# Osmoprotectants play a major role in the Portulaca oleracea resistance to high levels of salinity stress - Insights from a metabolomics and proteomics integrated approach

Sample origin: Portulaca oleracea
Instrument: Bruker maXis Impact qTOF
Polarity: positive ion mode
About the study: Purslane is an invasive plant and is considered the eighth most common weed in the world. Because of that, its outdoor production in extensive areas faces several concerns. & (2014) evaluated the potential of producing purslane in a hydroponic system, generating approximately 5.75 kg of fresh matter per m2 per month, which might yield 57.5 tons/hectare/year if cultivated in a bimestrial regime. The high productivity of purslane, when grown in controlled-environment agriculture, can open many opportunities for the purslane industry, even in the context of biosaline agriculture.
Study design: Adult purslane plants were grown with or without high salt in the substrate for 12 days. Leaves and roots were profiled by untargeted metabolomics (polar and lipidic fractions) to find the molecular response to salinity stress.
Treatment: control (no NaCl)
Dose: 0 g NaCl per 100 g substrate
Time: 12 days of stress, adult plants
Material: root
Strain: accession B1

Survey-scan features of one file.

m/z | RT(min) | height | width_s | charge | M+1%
301.1 | 3.30 | 1.8e3 | 6 | - | -
430.9 | 3.31 | 1.2e3 | 15 | - | -
286.1 | 3.31 | 1.2e3 | 5 | - | -
959.9 | 3.31 | 8.3e2 | 4 | - | -
490.9 | 3.32 | 1.3e3 | 46 | - | -
720.5 | 3.32 | 9.1e2 | 13 | - | -
299.9 | 3.32 | 8.7e2 | 32 | - | -
433.3 | 3.32 | 8.6e2 | 8 | - | -
327.2 | 3.32 | 1.6e3 | 4 | - | -
378.9 | 3.32 | 9.0e2 | 6 | - | -
425.4 | 3.33 | 1.1e3 | 3 | - | -
482.4 | 3.33 | 1.1e3 | 11 | - | -
372.3 | 3.34 | 9.2e2 | 27 | - | -
295.3 | 3.34 | 8.8e2 | 4 | - | -
331.9 | 3.35 | 8.9e2 | 7 | - | -
373.9 | 3.35 | 8.6e2 | 19 | - | -
354.3 | 3.36 | 9.1e2 | 20 | - | -
360.3 | 3.36 | 8.2e2 | 9 | - | -
371.3 | 3.37 | 2.1e3 | 6 | - | -
839.1 | 3.37 | 8.2e2 | 7 | - | -
942.6 | 3.37 | 1.1e3 | 7 | - | -
495.4 | 3.37 | 8.6e2 | 8 | - | -
809.6 | 3.38 | 9.8e2 | 22 | - | -
810.1 | 3.38 | 8.2e2 | 8 | - | -
301.1 | 3.40 | 1.9e3 | 5 | - | -
295.3 | 3.40 | 1.0e3 | 3 | - | -
299.2 | 3.40 | 9.4e2 | 2 | - | -
382.3 | 3.40 | 9.2e2 | 7 | - | -
463.4 | 3.40 | 8.4e2 | 5 | - | -
286.0 | 3.41 | 1.1e3 | 3 | - | -
723.5 | 3.41 | 1.0e3 | 6 | - | -
936.7 | 3.42 | 9.6e2 | 8 | 1 | 76
372.9 | 3.42 | 8.4e2 | 4 | - | -
407.4 | 3.42 | 8.2e2 | 7 | - | -
430.9 | 3.42 | 8.2e2 | 9 | - | -
760.4 | 3.42 | 8.6e2 | 3 | - | -
479.4 | 3.43 | 1.6e3 | 6 | - | -
362.9 | 3.43 | 1.6e3 | 9 | - | -
427.4 | 3.44 | 2.5e3 | 2 | - | -
425.4 | 3.44 | 1.6e3 | 6 | - | -
